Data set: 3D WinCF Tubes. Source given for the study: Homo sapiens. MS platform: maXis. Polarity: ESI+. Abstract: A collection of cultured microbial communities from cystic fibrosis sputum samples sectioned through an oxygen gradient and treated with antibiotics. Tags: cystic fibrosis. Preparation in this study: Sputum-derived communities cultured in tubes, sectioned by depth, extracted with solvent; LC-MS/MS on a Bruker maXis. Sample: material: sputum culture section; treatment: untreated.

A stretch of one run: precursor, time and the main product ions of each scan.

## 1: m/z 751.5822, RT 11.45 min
228.141(6); 256.134(7); 274.142(17); 292.150(14); 293.155(6); 302.134(11); 320.148(100); 321.151(19); 322.154(6); 338.157(16); 563.505(6); 688.508(7); 690.517(7); 696.515(8); 709.377(33); 710.379(18); 711.382(23); 712.390(8); 713.384(7); 747.488(7); 748.528(7); 749.535(15)

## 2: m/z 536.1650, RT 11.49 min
102.062(14); 123.076(13); 148.061(13); 149.043(19); 223.060(12); 253.131(12); 264.262(19); 281.053(34); 282.057(12); 282.274(42); 299.061(100); 299.310(14); 300.062(50); 301.055(17); 326.966(17); 341.018(23); 344.974(28); 359.024(30); 360.021(20); 399.325(18); 415.035(19); 533.479(18)

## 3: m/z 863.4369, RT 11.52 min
107.083(8); 119.081(43); 125.082(7); 127.067(7); 172.043(9); 213.012(8); 248.096(8); 262.070(8); 268.074(8); 412.708(8); 417.219(8); 427.259(12); 428.249(12); 429.245(30); 430.245(9); 604.449(8); 726.548(7); 806.491(9); 859.633(8); 861.166(8); 861.564(16); 863.437(100)

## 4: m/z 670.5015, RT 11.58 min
87.035(8); 90.972(10); 133.081(9); 137.132(8); 147.011(9); 156.989(9); 177.087(8); 222.083(8); 226.956(8); 273.189(9); 323.189(10); 325.286(8); 390.160(8); 431.188(9); 446.250(13); 540.255(9); 558.379(16); 579.796(8); 629.376(8); 630.366(12); 632.257(8); 670.499(100)

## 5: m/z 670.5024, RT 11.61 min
89.054(4); 177.084(8); 184.067(5); 190.906(5); 233.025(4); 265.172(7); 307.189(5); 316.109(6); 334.137(4); 358.865(5); 370.251(4); 409.287(5); 428.239(9); 446.254(7); 475.410(4); 558.376(38); 559.381(6); 560.399(6); 630.374(5); 646.431(4); 668.489(7); 670.504(100)

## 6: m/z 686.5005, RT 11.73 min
93.064(16); 101.067(100); 132.101(17); 134.954(11); 176.064(10); 179.121(14); 181.050(12); 182.122(11); 243.940(13); 319.209(11); 362.031(12); 430.082(11); 432.356(11); 444.359(12); 474.307(28); 520.478(11); 530.376(17); 549.511(11); 557.522(13); 588.445(13); 647.615(12); 683.583(23)

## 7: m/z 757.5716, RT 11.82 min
111.032(16); 164.004(18); 184.072(34); 185.079(20); 185.136(19); 195.001(69); 196.002(17); 199.173(18); 203.123(17); 279.228(19); 283.034(18); 355.072(24); 371.039(16); 371.107(17); 376.292(16); 501.268(18); 564.557(20); 585.482(27); 646.442(25); 755.521(18); 755.566(24); 757.569(100)

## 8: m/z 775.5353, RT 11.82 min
83.054(15); 135.112(19); 169.139(18); 184.070(17); 195.007(23); 196.002(12); 265.237(15); 283.084(19); 385.166(20); 400.245(18); 463.189(19); 463.416(17); 516.297(14); 589.630(14); 608.419(13); 616.467(16); 634.565(14); 666.481(14); 772.565(14); 772.626(16); 773.616(20); 775.534(100)

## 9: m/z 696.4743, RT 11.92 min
85.093(20); 234.030(19); 339.294(17); 369.345(18); 455.200(30); 480.761(19); 496.269(18); 511.262(35); 512.262(32); 567.324(67); 567.416(18); 568.331(43); 623.386(100); 624.397(84); 625.371(25); 626.393(18); 627.403(19); 645.369(54); 678.539(19); 682.350(18); 693.534(26); 694.634(23)

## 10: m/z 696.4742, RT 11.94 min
135.075(12); 137.129(11); 259.157(14); 419.232(16); 455.199(24); 456.208(13); 475.283(11); 511.263(43); 511.323(15); 514.451(16); 567.322(73); 568.327(35); 569.325(25); 604.503(10); 623.387(100); 624.389(47); 625.387(11); 625.404(16); 645.357(54); 693.531(13); 694.077(11); 694.616(17)

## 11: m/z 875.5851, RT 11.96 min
123.112(11); 231.095(12); 233.173(12); 253.147(12); 277.102(13); 323.116(26); 326.140(12); 372.975(13); 374.193(11); 379.195(16); 402.188(12); 420.199(13); 580.413(13); 590.529(13); 788.509(14); 815.555(12); 841.055(12); 871.605(14); 872.617(51); 872.703(18); 873.618(27); 875.581(100)

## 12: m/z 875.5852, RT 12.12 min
163.055(7); 165.046(6); 220.003(7); 260.102(6); 267.089(8); 306.105(8); 323.114(34); 324.114(13); 362.164(6); 398.194(9); 509.313(11); 576.651(6); 708.491(6); 794.409(7); 812.584(11); 815.583(7); 815.732(6); 871.616(9); 872.043(6); 872.627(21); 873.625(24); 875.584(100)

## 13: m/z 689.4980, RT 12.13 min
90.972(10); 101.069(12); 106.031(11); 117.047(12); 131.087(11); 148.929(10); 239.053(12); 241.061(11); 278.149(14); 283.051(11); 465.268(11); 485.335(11); 577.371(18); 577.377(33); 577.725(12); 578.390(11); 611.497(10); 616.482(15); 619.679(12); 621.556(12); 687.675(12); 689.497(100)

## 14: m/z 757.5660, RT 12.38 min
99.076(13); 135.111(15); 147.049(15); 184.072(23); 186.075(13); 195.000(41); 197.001(13); 216.929(14); 230.989(14); 277.949(12); 299.063(18); 311.250(14); 382.310(13); 420.892(15); 503.400(13); 516.391(14); 533.344(13); 563.496(24); 615.538(13); 645.456(12); 755.673(12); 757.565(100)

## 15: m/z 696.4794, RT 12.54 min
162.056(18); 162.999(15); 173.115(14); 184.974(12); 200.120(12); 218.117(12); 292.289(14); 392.796(12); 395.855(16); 426.016(12); 467.190(17); 497.436(15); 560.155(13); 560.503(100); 560.630(15); 561.506(53); 562.504(16); 575.493(14); 660.625(13); 693.491(12); 694.632(20); 694.651(23)

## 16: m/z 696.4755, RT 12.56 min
87.040(10); 130.049(10); 163.070(8); 191.069(9); 210.078(10); 235.056(9); 239.235(8); 253.064(11); 328.229(8); 343.305(9); 392.303(12); 424.192(9); 425.983(9); 452.526(9); 474.020(8); 560.500(100); 561.504(45); 562.505(24); 576.517(9); 585.030(8); 693.477(12); 694.624(9)

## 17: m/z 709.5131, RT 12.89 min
162.051(14); 167.972(12); 305.174(15); 314.862(14); 439.205(18); 469.395(14); 475.318(14); 495.269(56); 497.323(14); 518.561(13); 551.330(90); 552.328(43); 607.389(100); 607.490(13); 608.394(21); 609.403(21); 641.496(13); 652.447(13); 663.454(74); 664.455(36); 665.463(22); 667.615(13)

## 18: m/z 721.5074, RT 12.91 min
123.115(4); 163.143(4); 542.486(5); 551.331(10); 552.345(5); 577.523(12); 578.523(7); 579.529(5); 607.387(12); 608.384(13); 663.456(6); 664.452(7); 685.437(100); 686.445(4)

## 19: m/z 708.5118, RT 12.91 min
239.232(7); 252.815(6); 299.882(7); 439.206(8); 440.210(10); 495.267(42); 496.273(22); 497.268(10); 551.326(100); 552.332(41); 553.339(8); 607.393(69); 607.456(14); 608.392(47); 639.502(9); 663.455(58); 663.596(8); 664.453(29); 665.464(15); 704.518(13); 705.518(12); 708.521(7)

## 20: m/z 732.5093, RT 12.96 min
140.908(10); 184.070(11); 385.349(10); 495.257(9); 497.248(10); 551.313(9); 552.332(14); 588.491(11); 607.398(12); 608.477(10); 613.578(9); 645.869(9); 663.458(17); 664.452(14); 665.434(10); 674.603(15); 686.440(24); 686.452(11); 687.440(100); 688.440(42); 689.443(19); 690.457(10)

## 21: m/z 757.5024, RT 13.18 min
97.072(13); 158.963(13); 166.058(14); 176.986(16); 184.015(15); 184.070(100); 195.000(57); 207.990(28); 239.237(13); 320.875(14); 352.900(19); 359.158(14); 489.024(13); 563.495(13); 564.510(22); 575.501(18); 585.482(17); 591.533(16); 615.539(16); 711.520(13); 754.517(20); 757.501(24)
